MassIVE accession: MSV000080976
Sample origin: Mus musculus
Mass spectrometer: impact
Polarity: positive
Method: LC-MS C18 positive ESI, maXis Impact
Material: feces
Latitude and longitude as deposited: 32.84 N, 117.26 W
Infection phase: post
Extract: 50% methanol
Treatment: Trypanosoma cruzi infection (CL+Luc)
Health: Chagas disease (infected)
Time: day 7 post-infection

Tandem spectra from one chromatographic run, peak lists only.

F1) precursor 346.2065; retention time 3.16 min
(201.1272) 100.0; (187.1119) 97.2; (132.1067) 57.9; (72.0871) 51.0; (86.1015) 50.2; (141.1062) 36.4; (247.1308) 35.1; (155.1222) 33.2; (166.0898) 29.9; (169.1010) 28.8; (142.0906) 26.1; (183.1170) 23.4; (212.0952) 18.6; (215.1071) 17.4; (130.0909) 16.4; (267.2100) 16.4; (156.1060) 16.3; (204.1795) 15.8

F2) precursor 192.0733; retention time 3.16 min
(146.0646) 100.0; (128.0540) 44.6; (132.0491) 11.8; (147.0672) 6.6; (118.0701) 4.5

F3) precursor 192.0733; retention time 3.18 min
(146.0646) 100.0; (128.0542) 48.1; (132.0489) 17.3; (147.0683) 6.7; (118.0698) 4.9

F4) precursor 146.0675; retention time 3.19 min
(128.0543) 100.0; (146.0641) 36.5; (129.0503) 32.4; (91.0603) 17.3; (105.0489) 8.8; (117.0629) 8.6; (118.0711) 7.2; (130.0468) 5.2; (119.0537) 4.7

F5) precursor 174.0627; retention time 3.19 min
(128.0540) 100.0; (146.0643) 89.5; (132.0492) 40.5; (129.0548) 14.7; (91.0607) 14.2; (104.0555) 8.5; (118.0703) 8.0; (147.0666) 6.5

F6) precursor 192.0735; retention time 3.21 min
(146.0646) 100.0; (128.0543) 48.4; (132.0491) 19.5; (147.0679) 6.8; (118.0697) 5.4; (129.0549) 4.6

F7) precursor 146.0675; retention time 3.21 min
(128.0543) 100.0; (146.0646) 35.8; (129.0508) 33.2; (91.0595) 16.4; (117.0624) 9.5; (105.0499) 7.3; (118.0698) 6.7; (130.0477) 5.7

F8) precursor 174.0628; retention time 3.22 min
(128.0545) 100.0; (146.0646) 75.6; (132.0488) 40.2; (129.0539) 13.7; (104.0548) 11.2; (118.0699) 11.0; (91.0605) 10.1; (147.0688) 6.5; (117.0601) 6.0; (105.0509) 4.7

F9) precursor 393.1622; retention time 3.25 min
(216.0914) 100.0; (120.0864) 52.7; (300.1131) 51.3; (279.1369) 41.9; (86.1016) 40.9; (240.0929) 39.9; (201.1287) 27.1; (185.1682) 27.0; (136.0798) 24.7; (230.1070) 22.4; (110.0768) 20.0; (70.0721) 18.9; (183.1168) 17.8; (102.0590) 17.5; (72.0872) 13.7; (217.0959) 13.6; (241.1439) 13.2; (267.1108) 10.7

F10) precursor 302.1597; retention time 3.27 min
(159.0963) 100.0; (132.0853) 28.2; (170.0647) 13.9; (144.0854) 10.5; (130.0700) 10.3; (142.0700) 6.9; (114.0592) 6.5; (231.1247) 6.3; (186.1068) 5.9; (160.1000) 5.6; (116.0760) 5.2; (285.1254) 4.1

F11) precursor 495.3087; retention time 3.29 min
(466.2726) 100.0; (478.2721) 43.4; (421.2154) 39.0; (467.2757) 36.0; (155.1225) 33.6; (452.2564) 29.1; (225.0946) 26.3; (112.1173) 25.1; (350.1783) 15.8; (129.1435) 15.4; (479.2759) 13.6; (100.0810) 12.7; (253.0899) 11.3; (422.2181) 11.2; (453.2604) 10.6; (271.0999) 9.7; (229.2061) 9.2; (213.0950) 8.5

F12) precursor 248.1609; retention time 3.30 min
(225.0952) 100.0; (155.1229) 56.2; (112.1174) 19.2; (210.0712) 13.0; (107.0539) 12.7; (226.0980) 12.7; (84.0868) 12.5; (113.0761) 11.9; (131.0536) 10.4; (120.0616) 8.6; (182.0770) 8.1; (91.0595) 7.5; (179.0898) 6.1; (119.0537) 6.0; (207.0841) 5.5; (103.0586) 5.4; (197.1004) 5.0; (156.1256) 4.9

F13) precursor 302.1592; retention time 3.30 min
(159.0963) 100.0; (132.0856) 36.2; (170.0639) 17.7; (130.0693) 13.4; (144.0854) 9.7; (160.1002) 8.8; (116.0761) 7.9; (114.0606) 6.8; (142.0694) 5.7; (285.1261) 4.7

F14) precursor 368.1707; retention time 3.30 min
(159.0964) 100.0; (132.0856) 33.1; (144.0855) 30.0; (120.0860) 22.7; (130.0702) 19.8; (166.0908) 19.4; (173.1334) 15.4; (110.0762) 15.1; (162.0596) 14.5; (170.0646) 13.9; (136.0814) 13.8; (267.1365) 10.3; (160.0993) 8.4; (128.1118) 7.6; (72.0856) 6.5; (86.1010) 6.1; (351.1376) 5.7; (129.1081) 5.0

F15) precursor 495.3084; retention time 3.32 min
(466.2721) 100.0; (478.2722) 45.6; (421.2146) 40.1; (155.1225) 39.2; (467.2754) 35.3; (452.2560) 30.0; (225.0947) 29.4; (112.1171) 26.2; (350.1779) 18.7; (129.1433) 15.8; (479.2757) 15.6; (100.0808) 14.7; (253.0896) 12.8; (422.2175) 11.9; (229.2059) 10.2; (271.0996) 10.1; (453.2588) 9.8; (213.0950) 8.1

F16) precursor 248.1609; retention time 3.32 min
(225.0946) 100.0; (155.1226) 56.5; (112.1171) 20.6; (210.0714) 15.6; (84.0862) 13.0; (226.0978) 12.3; (113.0758) 11.5; (131.0540) 10.9; (120.0617) 10.7; (91.0598) 10.0; (107.0541) 9.7; (182.0764) 7.5; (119.0538) 7.4; (104.0667) 6.5; (179.0895) 6.5; (103.0596) 5.8; (156.1257) 5.3; (211.0769) 4.9

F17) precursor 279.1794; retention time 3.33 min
(86.1021) 100.0; (120.0861) 73.8; (166.0923) 13.0; (103.0599) 9.8; (167.1072) 6.4; (69.0765) 6.0; (121.0867) 5.1; (130.0708) 4.7; (131.0556) 4.4

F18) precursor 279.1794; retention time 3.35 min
(86.1019) 100.0; (120.0853) 62.5; (166.0900) 11.5; (191.0744) 8.5; (121.0887) 8.0; (163.0788) 7.2; (110.0744) 7.0; (84.0873) 6.1; (69.0763) 5.7; (107.0508) 4.8; (167.0930) 4.4; (130.0689) 4.3; (131.0533) 4.1; (225.0967) 4.0

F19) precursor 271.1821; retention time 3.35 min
(107.0541) 100.0; (155.1223) 56.5; (150.0721) 56.0; (191.0736) 50.0; (112.1171) 33.5; (165.0952) 24.7; (163.0794) 21.5; (135.0482) 17.0; (84.0863) 15.0; (206.1215) 14.3; (151.0789) 11.3; (108.0570) 10.5; (148.0561) 10.1; (113.0754) 9.8; (129.1431) 9.5; (121.0692) 5.7; (192.0784) 5.6; (105.0743) 5.5

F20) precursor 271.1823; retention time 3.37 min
(107.0541) 100.0; (155.1228) 47.6; (150.0720) 42.2; (191.0744) 34.2; (112.1169) 31.0; (165.0952) 18.5; (163.0795) 15.6; (135.0488) 15.1; (84.0863) 14.2; (113.0756) 9.4; (206.1209) 8.2; (108.0568) 7.8; (129.1437) 7.6; (121.0689) 7.2; (148.0561) 6.5; (151.0773) 6.2; (134.0772) 5.3; (103.0589) 5.0

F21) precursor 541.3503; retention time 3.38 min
(191.0741) 100.0; (377.2583) 43.0; (129.1432) 23.4; (248.1315) 18.8; (192.0788) 16.1; (378.2610) 13.0; (362.2480) 12.5; (136.0791) 11.7; (319.2039) 10.7; (112.1170) 10.2; (151.0808) 10.1; (303.1733) 8.8; (393.2914) 7.6; (524.3140) 7.3; (360.2305) 6.8; (247.1466) 6.7; (155.1214) 5.4; (277.1912) 5.2

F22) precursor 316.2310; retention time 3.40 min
(86.1020) 100.0; (157.1379) 92.9; (109.1059) 24.5; (87.1047) 9.4; (120.0874) 8.5; (158.1384) 7.3; (132.1066) 6.5; (185.1316) 5.5; (70.0706) 5.4; (245.1885) 4.6; (110.0760) 4.5

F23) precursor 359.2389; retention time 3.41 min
(86.1021) 100.0; (200.1431) 58.7; (141.1066) 51.1; (212.0946) 50.0; (187.1114) 45.6; (183.1179) 45.1; (166.0904) 43.2; (155.1229) 37.3; (229.1223) 33.0; (201.1283) 24.3; (132.1063) 21.0; (120.0862) 16.9; (87.0616) 15.3; (188.0742) 15.1; (246.1476) 14.7; (159.0961) 14.6; (228.1373) 13.7; (110.0747) 12.7

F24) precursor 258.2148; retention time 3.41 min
(240.1984) 100.0; (222.1895) 41.4; (120.0860) 40.7; (258.2109) 39.4; (84.0854) 12.2; (241.2027) 12.2; (86.1030) 11.0; (110.0753) 9.3; (238.1873) 7.3; (70.0736) 7.2; (130.0681) 6.0; (159.0970) 5.4; (132.0858) 5.3; (130.0892) 5.0; (140.1087) 4.9; (98.0666) 4.9; (118.0692) 4.7

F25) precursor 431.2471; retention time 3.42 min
(247.1149) 100.0; (86.1023) 32.2; (120.0857) 28.6; (157.1380) 20.9; (229.1592) 18.3; (215.1425) 18.2; (136.0803) 17.0; (248.1161) 14.8; (70.0718) 14.6; (197.0432) 12.0; (159.0869) 11.8; (216.1477) 11.1; (237.1253) 10.4; (429.2472) 8.5; (173.1330) 8.2; (197.1326) 8.0; (187.0792) 8.0; (229.1215) 7.1

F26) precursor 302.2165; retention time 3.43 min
(86.1019) 100.0; (143.1228) 69.7; (132.1068) 21.0; (189.1267) 8.6; (218.1578) 8.1; (202.1121) 7.6; (87.1051) 6.3; (102.0959) 5.9; (107.0547) 5.7; (171.1164) 4.7; (120.0870) 4.6; (145.0540) 4.5; (144.1248) 4.1

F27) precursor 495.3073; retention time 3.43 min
(493.2818) 100.0; (466.2724) 79.0; (265.0891) 58.8; (155.1223) 53.0; (478.2723) 32.4; (467.2735) 30.7; (421.2142) 30.2; (112.1169) 24.4; (251.0734) 24.2; (452.2535) 23.4; (129.1433) 22.2; (225.0944) 19.9; (229.1577) 19.2; (229.2080) 18.7; (464.2572) 15.8; (100.0803) 15.5; (350.1770) 15.1; (120.0851) 14.1

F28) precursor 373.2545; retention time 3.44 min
(86.1018) 100.0; (242.1532) 89.4; (197.1322) 69.8; (243.1387) 43.5; (196.1481) 40.0; (132.1067) 37.9; (131.1230) 28.2; (214.1592) 24.0; (84.0496) 23.0; (129.0712) 20.5; (225.1253) 15.9; (215.1420) 13.6; (208.1008) 13.0; (101.0761) 12.7; (83.0675) 12.7; (120.0874) 12.4; (152.1107) 12.4; (169.1383) 12.3

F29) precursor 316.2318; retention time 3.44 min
(86.1018) 100.0; (157.1386) 52.0; (132.1063) 34.2; (188.0743) 33.9; (110.0776) 17.2; (146.0651) 16.8; (203.1421) 16.6; (120.0859) 11.7; (287.1219) 11.7; (84.0871) 10.0; (137.0643) 9.4; (144.0843) 9.4; (185.1328) 8.8; (305.1271) 7.8; (158.1273) 7.3; (271.0510) 7.1; (175.1214) 6.9; (109.1051) 6.8

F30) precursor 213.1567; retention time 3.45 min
(135.1209) 100.0; (93.0743) 29.1; (107.0905) 24.0; (133.1043) 17.1; (79.0593) 14.3; (91.0602) 7.7; (105.0479) 7.0; (125.0627) 5.1; (105.0750) 4.2

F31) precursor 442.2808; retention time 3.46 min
(206.1213) 100.0; (205.1372) 17.4; (277.1947) 17.2; (276.2101) 14.7; (207.1244) 14.2; (294.2204) 12.1; (107.0540) 10.2; (425.2448) 9.8; (220.1369) 7.9; (223.1479) 4.7; (72.0869) 4.4; (149.0639) 4.1

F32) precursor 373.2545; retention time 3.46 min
(86.1019) 100.0; (197.1323) 71.4; (215.1437) 49.0; (242.1535) 48.8; (243.1375) 37.4; (132.1062) 24.8; (131.1224) 21.8; (84.0506) 18.0; (102.0608) 15.9; (120.0855) 15.3; (208.1010) 12.3; (196.1470) 12.0; (152.1121) 10.7; (170.1191) 10.7; (198.1348) 9.4; (225.1276) 9.2; (315.1716) 9.2; (101.0769) 8.7

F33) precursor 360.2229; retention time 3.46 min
(201.1279) 100.0; (86.1021) 79.8; (141.1077) 46.8; (155.1228) 31.3; (156.1061) 31.3; (200.1428) 30.9; (289.1306) 28.8; (183.1167) 22.4; (120.0860) 22.2; (132.1060) 14.8; (138.0977) 13.5; (70.0711) 11.5; (110.0289) 10.6; (110.0766) 10.5; (159.0968) 9.7; (217.1409) 9.4; (104.0568) 9.3; (72.0856) 9.1

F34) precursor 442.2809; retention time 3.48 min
(206.1215) 100.0; (205.1375) 17.8; (277.1950) 16.3; (207.1248) 14.3; (107.0542) 12.2; (276.2104) 12.1; (294.2207) 10.5; (425.2458) 8.4; (220.1372) 7.6; (72.0869) 5.2; (149.0643) 4.9; (223.1478) 4.2

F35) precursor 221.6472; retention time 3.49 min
(107.0541) 100.0; (162.0596) 73.8; (206.1217) 25.4; (144.0488) 15.7; (134.0644) 8.9; (163.0629) 7.2; (108.0576) 7.2; (116.0538) 4.2; (72.0871) 4.2; (121.0690) 4.1

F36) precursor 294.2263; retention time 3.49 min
(206.1216) 100.0; (181.1013) 37.9; (107.0544) 36.8; (163.0917) 24.3; (207.1220) 18.3; (72.0862) 13.4; (110.0759) 11.3; (277.1945) 10.3; (120.0856) 9.7; (149.0633) 8.9; (134.1010) 8.3; (84.0870) 7.4; (122.0630) 5.2; (146.1006) 5.2; (157.1130) 5.1; (278.0606) 5.1; (100.0805) 4.7; (209.1353) 4.3

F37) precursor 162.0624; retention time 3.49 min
(162.0597) 100.0; (116.0545) 43.6; (144.0486) 24.0; (89.0441) 17.3; (120.0487) 6.4; (134.0644) 5.6; (117.0583) 4.1; (92.0543) 1.9; (145.0539) 1.9; (90.0465) 1.8

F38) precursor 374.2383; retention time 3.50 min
(86.1021) 100.0; (243.1371) 59.0; (197.1326) 43.9; (120.0851) 39.6; (215.1431) 38.4; (132.1072) 35.2; (116.0750) 24.7; (136.0807) 18.2; (102.0591) 10.6; (233.1675) 8.9; (84.0497) 8.6; (242.1552) 7.8; (87.1059) 7.5; (131.1229) 6.1; (216.1453) 5.6; (69.0772) 5.6; (261.1530) 5.5; (263.1436) 5.4

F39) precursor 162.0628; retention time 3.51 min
(162.0594) 100.0; (116.0545) 55.9; (144.0494) 22.8; (89.0439) 19.3; (134.0647) 7.7; (117.0585) 6.8; (120.0496) 6.0; (92.0548) 2.7

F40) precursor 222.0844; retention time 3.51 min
(162.0594) 100.0; (107.0542) 20.5; (144.0486) 17.4; (134.0642) 12.1; (116.0541) 7.3; (163.0623) 6.1; (148.0442) 5.0

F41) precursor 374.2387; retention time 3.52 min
(86.1021) 100.0; (120.0859) 62.5; (243.1372) 47.9; (132.1074) 39.2; (215.1431) 32.0; (197.1329) 31.9; (136.0810) 27.7; (116.0756) 23.0; (102.0591) 12.9; (84.0503) 11.1; (233.1694) 8.8; (187.1105) 7.2; (129.0713) 7.1; (215.1089) 7.0; (261.1497) 6.0; (198.1349) 5.9; (242.1527) 5.6; (121.0892) 5.4

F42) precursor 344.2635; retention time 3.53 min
(86.1019) 100.0; (185.1687) 58.2; (72.0872) 27.4; (229.1582) 20.2; (245.1891) 12.5; (187.1486) 11.8; (70.0705) 6.8; (110.0760) 5.8; (186.1730) 5.5; (132.1061) 4.8; (213.1634) 4.8; (233.1538) 4.6; (199.1851) 4.2; (87.1040) 4.2

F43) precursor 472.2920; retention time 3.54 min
(236.1320) 100.0; (206.1215) 93.6; (137.0643) 21.9; (235.1482) 18.5; (455.2569) 16.9; (307.2056) 16.8; (277.1951) 16.7; (237.1355) 16.3; (205.1375) 15.3; (306.2213) 14.7; (207.1246) 14.1; (276.2103) 12.5; (294.2208) 12.0; (324.2312) 11.9; (72.0870) 10.1; (107.0544) 8.7; (220.1364) 7.7; (250.1473) 6.7

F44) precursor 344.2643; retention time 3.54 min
(86.1020) 100.0; (185.1694) 58.3; (229.1588) 26.4; (72.0873) 26.2; (245.1907) 12.1; (237.1370) 9.8; (166.0658) 9.7; (187.1499) 8.8; (110.0768) 8.7; (132.1068) 7.2; (199.1861) 6.1; (213.1648) 5.9; (142.1259) 5.8; (87.1052) 4.9; (183.1549) 4.6; (70.0716) 4.3; (186.1727) 4.1

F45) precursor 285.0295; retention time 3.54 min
(108.0494) 100.0; (156.0159) 89.0; (92.0546) 62.3; (130.0213) 10.4; (110.0647) 9.4; (109.0526) 5.6; (120.0608) 4.7; (157.0203) 4.5

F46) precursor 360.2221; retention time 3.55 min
(201.1277) 100.0; (86.1021) 38.1; (156.1071) 19.2; (141.1071) 16.7; (273.1281) 16.5; (202.1310) 14.1; (120.0858) 10.2; (132.1070) 7.9; (183.1164) 7.8; (130.0922) 7.1; (255.1142) 6.3; (203.1293) 6.1; (138.0970) 5.9; (159.0952) 5.8; (187.1484) 5.8; (228.0533) 5.7; (158.1039) 5.7; (136.0800) 5.6

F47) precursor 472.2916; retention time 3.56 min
(236.1320) 100.0; (206.1216) 96.3; (137.0644) 24.2; (235.1482) 19.8; (277.1950) 17.2; (307.2059) 16.7; (455.2575) 15.3; (237.1353) 14.6; (205.1376) 14.0; (294.2210) 13.2; (207.1251) 12.8; (306.2205) 11.9; (276.2110) 10.5; (324.2321) 10.4; (72.0870) 10.2; (107.0548) 9.1; (220.1375) 6.8; (456.2616) 6.1

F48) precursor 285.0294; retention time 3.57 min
(108.0496) 100.0; (156.0161) 92.7; (92.0549) 64.3; (110.0649) 12.6; (130.0209) 9.7; (109.0527) 6.2; (120.0609) 4.9; (157.0188) 4.8; (152.0212) 4.3

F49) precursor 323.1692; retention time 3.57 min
(164.0751) 100.0; (136.0805) 36.4; (124.0809) 29.1; (182.0848) 15.2; (165.0783) 9.3; (137.0830) 4.0

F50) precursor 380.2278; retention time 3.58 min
(187.1485) 100.0; (166.0906) 48.5; (86.1016) 43.3; (267.1369) 43.2; (120.0860) 35.9; (142.1276) 22.0; (110.0765) 15.2; (188.1515) 12.4; (215.1412) 10.9; (101.0762) 10.4; (74.0663) 10.1; (221.1318) 10.0; (249.1269) 8.3; (268.1418) 8.0; (290.2079) 8.0; (121.0916) 7.0; (289.2039) 6.5; (136.0830) 6.2

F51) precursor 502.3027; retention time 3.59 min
(236.1317) 100.0; (307.2056) 20.8; (137.0643) 19.7; (306.2206) 15.9; (235.1479) 15.7; (237.1348) 15.1; (324.2310) 13.5; (485.2662) 9.4; (250.1470) 7.2; (253.1572) 6.9; (308.2083) 5.3; (86.1019) 4.4; (179.0744) 4.2

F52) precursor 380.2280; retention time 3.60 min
(187.1486) 100.0; (166.0908) 55.2; (86.1011) 52.3; (120.0847) 39.8; (267.1362) 22.4; (110.0758) 21.3; (142.1278) 18.4; (156.0831) 17.7; (136.0819) 14.3; (215.1421) 13.5; (221.1312) 11.5; (74.0660) 10.6; (260.1182) 9.3; (121.0886) 8.9; (130.0895) 8.9; (249.1311) 8.8; (159.0939) 8.4; (70.0702) 8.1

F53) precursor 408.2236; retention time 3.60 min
(120.0854) 100.0; (86.1028) 82.5; (166.0905) 79.7; (277.1226) 59.8; (231.1160) 58.6; (215.1439) 56.5; (333.1519) 26.1; (102.0612) 21.8; (230.1318) 21.3; (121.0891) 19.8; (334.1613) 17.7; (110.0765) 17.0; (232.1194) 16.3; (84.0499) 16.3; (136.0806) 16.2; (159.0976) 16.0; (186.0958) 14.7; (278.1230) 13.5

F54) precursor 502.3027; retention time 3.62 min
(236.1319) 100.0; (137.0641) 20.8; (235.1479) 18.2; (307.2060) 16.2; (237.1348) 15.0; (324.2299) 12.3; (306.2202) 11.2; (279.1362) 9.4; (253.1580) 7.7; (485.2674) 7.6; (250.1472) 6.4; (86.1023) 5.8; (72.0867) 5.7; (179.0744) 5.5; (120.0844) 4.9; (308.2084) 4.3

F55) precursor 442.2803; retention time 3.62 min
(206.1218) 100.0; (147.0487) 71.8; (277.1937) 30.6; (204.1056) 30.3; (294.2205) 26.3; (207.1249) 15.9; (440.2560) 11.4; (229.1575) 10.7; (205.1361) 10.6; (187.1476) 10.4; (120.0856) 9.9; (107.0537) 9.8; (425.2491) 8.8; (220.1376) 7.6; (72.0868) 7.5; (148.0523) 7.3; (223.1478) 6.9; (86.1026) 6.0

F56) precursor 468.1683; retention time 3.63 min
(206.1215) 100.0; (455.2556) 52.7; (236.1310) 29.9; (120.0860) 24.7; (86.1019) 19.9; (177.0587) 16.1; (137.0649) 16.0; (250.1467) 15.6; (159.0957) 15.5; (136.0794) 13.4; (324.2278) 12.1; (279.1747) 11.3; (107.0541) 11.1; (110.0769) 10.1; (258.1632) 9.7; (263.1421) 8.9; (307.2040) 8.2; (130.0682) 7.9

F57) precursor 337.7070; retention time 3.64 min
(120.0853) 100.0; (86.1022) 73.5; (274.1231) 41.8; (159.0959) 38.0; (143.1221) 36.5; (143.0488) 28.1; (176.1108) 25.3; (130.0705) 21.3; (136.0668) 19.8; (132.0863) 18.9; (175.1229) 18.6; (147.1178) 17.8; (130.0900) 16.7; (129.1071) 16.3; (195.0925) 16.0; (187.0913) 15.4; (158.0936) 14.3; (121.0875) 14.1

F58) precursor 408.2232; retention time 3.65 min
(120.0851) 100.0; (86.1015) 50.6; (231.1166) 46.7; (215.1442) 44.5; (166.0915) 43.8; (277.1215) 27.9; (102.0589) 21.4; (249.1254) 15.1; (84.0502) 13.9; (186.0957) 9.9; (159.0947) 8.9; (243.1369) 7.8; (121.0896) 7.1; (197.1364) 7.1; (110.0759) 6.2; (216.1471) 6.2; (72.0857) 5.5; (244.1699) 5.2

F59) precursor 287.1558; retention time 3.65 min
(215.1291) 100.0; (156.0156) 31.6; (92.0556) 28.6; (108.0487) 28.4; (107.0544) 13.8; (130.0695) 9.7; (110.0665) 6.4; (206.1253) 6.2; (216.1323) 5.9; (145.1073) 5.5; (103.0584) 5.3; (186.1066) 4.8; (137.0649) 4.7; (109.0532) 4.6; (133.1054) 4.6; (285.1624) 4.6; (146.0674) 4.5; (120.0854) 4.4

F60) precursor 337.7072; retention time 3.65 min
(120.0856) 100.0; (177.1059) 23.0; (86.1029) 10.7; (121.0892) 8.6; (143.1225) 7.6; (274.1230) 7.4; (159.0951) 7.3; (84.0874) 5.2

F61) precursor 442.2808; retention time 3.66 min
(206.1208) 100.0; (147.0492) 51.2; (215.1420) 41.1; (86.1019) 22.8; (323.0965) 22.0; (204.1047) 20.1; (120.0860) 19.9; (148.0512) 18.8; (294.2177) 18.8; (277.1938) 16.1; (207.1264) 15.0; (293.2078) 14.8; (205.1091) 13.5; (205.1363) 13.5; (425.2427) 12.1; (201.0598) 11.8; (276.2104) 11.6; (187.1484) 10.4

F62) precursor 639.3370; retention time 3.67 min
(263.1423) 100.0; (295.1684) 57.2; (313.1789) 55.9; (331.1894) 44.4; (323.1630) 40.3; (265.1572) 33.2; (341.1735) 31.0; (279.1368) 30.5; (293.1529) 29.8; (116.0753) 29.4; (120.0860) 25.8; (218.1061) 25.1; (359.1842) 23.5; (236.1165) 23.1; (440.2200) 21.3; (470.2308) 20.5; (251.1418) 17.0; (264.1463) 15.6

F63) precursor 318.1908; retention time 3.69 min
(159.0961) 100.0; (132.0854) 37.7; (144.0852) 32.6; (170.0637) 19.5; (130.0708) 16.2; (160.0986) 10.2; (142.0698) 7.8

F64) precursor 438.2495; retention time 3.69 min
(147.0484) 100.0; (204.1056) 47.3; (292.2044) 35.5; (348.1266) 35.1; (436.2244) 24.1; (275.1780) 17.7; (419.1999) 14.8; (291.0688) 13.4; (363.2030) 13.2; (120.0861) 12.8; (206.1208) 10.2; (435.2259) 9.1; (86.1019) 9.1; (323.0934) 8.4; (148.0526) 8.0; (205.1097) 7.2; (349.1289) 6.8; (229.1596) 6.7

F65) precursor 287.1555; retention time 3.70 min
(215.1294) 100.0; (216.1321) 6.7

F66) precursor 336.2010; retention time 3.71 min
(120.0864) 100.0; (143.1224) 75.5; (86.1020) 42.5; (177.1042) 16.7; (84.0872) 12.2; (166.0893) 11.7; (121.0878) 11.1; (103.0599) 8.5; (93.0725) 7.8; (91.0592) 7.7; (136.0801) 7.7; (130.0690) 7.5; (148.0834) 6.4; (70.0722) 6.0; (177.1361) 5.8; (213.1294) 5.8; (147.1190) 5.8; (279.1783) 5.8

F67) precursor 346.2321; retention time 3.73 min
(85.0330) 100.0; (241.1462) 99.3; (139.1160) 48.5; (144.1067) 18.1; (86.1026) 15.2; (242.1463) 13.5; (157.1273) 13.2; (120.0874) 12.6; (110.0763) 11.3; (95.0894) 10.6; (97.1054) 8.4; (121.1059) 8.4; (185.1694) 7.9; (137.0653) 7.9; (111.1227) 7.7; (299.1054) 7.4; (225.0951) 6.9; (119.0898) 6.8

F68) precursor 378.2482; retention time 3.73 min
(86.1020) 100.0; (120.0853) 64.5; (185.1690) 64.2; (217.1407) 22.4; (172.1196) 21.6; (187.1490) 14.1; (166.0918) 13.6; (176.1100) 12.0; (303.1402) 9.9; (221.1350) 9.9; (110.0758) 9.7; (169.1389) 9.5; (213.1628) 8.3; (72.0865) 8.1; (93.0752) 7.4; (304.1527) 7.1; (84.0858) 7.0; (229.1584) 7.0

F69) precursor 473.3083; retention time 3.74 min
(215.1434) 100.0; (243.1371) 88.6; (201.1277) 86.9; (86.1025) 75.8; (297.1145) 57.0; (229.1227) 53.5; (255.1027) 49.5; (206.1205) 45.2; (187.1475) 44.3; (315.1255) 43.5; (120.0859) 38.2; (245.1893) 34.7; (185.1680) 32.5; (197.1324) 31.3; (358.2012) 30.4; (227.1059) 30.2; (199.1115) 27.8; (471.2200) 26.1

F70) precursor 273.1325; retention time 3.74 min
(162.0600) 100.0; (84.0856) 19.9; (207.0936) 6.4; (163.0611) 6.3; (161.0646) 5.6; (123.0846) 5.3; (271.1573) 5.3; (243.1138) 4.9; (107.0540) 4.5

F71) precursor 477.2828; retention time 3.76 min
(187.1481) 100.0; (120.0855) 45.1; (116.0755) 33.7; (263.1425) 33.0; (215.1427) 30.3; (188.1514) 10.9; (86.1018) 7.2; (264.1454) 6.0; (121.0895) 4.6; (354.2283) 4.1

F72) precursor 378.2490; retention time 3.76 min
(120.0856) 100.0; (86.1023) 31.9; (263.1427) 17.9; (176.1117) 14.6; (233.1619) 12.3; (70.0708) 10.4; (217.1388) 10.3; (185.1702) 8.8; (121.0870) 8.5; (229.1572) 7.5; (110.0753) 7.1; (221.1330) 6.6; (147.1225) 6.3; (187.1497) 5.9; (376.1698) 5.9; (72.0875) 5.5; (119.0881) 4.7; (103.0580) 4.6

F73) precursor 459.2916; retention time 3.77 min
(187.1120) 100.0; (201.1273) 75.6; (86.1022) 66.1; (215.1075) 45.5; (245.1901) 26.8; (229.1216) 25.3; (188.1149) 18.3; (215.1432) 14.6; (351.0897) 14.4; (323.0959) 14.2; (229.1590) 13.9; (142.0922) 13.4; (202.1299) 13.1; (72.0868) 12.9; (136.0820) 11.8; (70.0721) 10.9; (169.1017) 10.8; (231.1732) 10.4

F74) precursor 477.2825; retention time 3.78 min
(187.1484) 100.0; (120.0857) 40.0; (116.0754) 29.6; (263.1423) 28.4; (215.1431) 25.2; (188.1511) 10.8; (86.1023) 6.0; (264.1453) 5.4; (142.1268) 4.9; (121.0892) 4.6
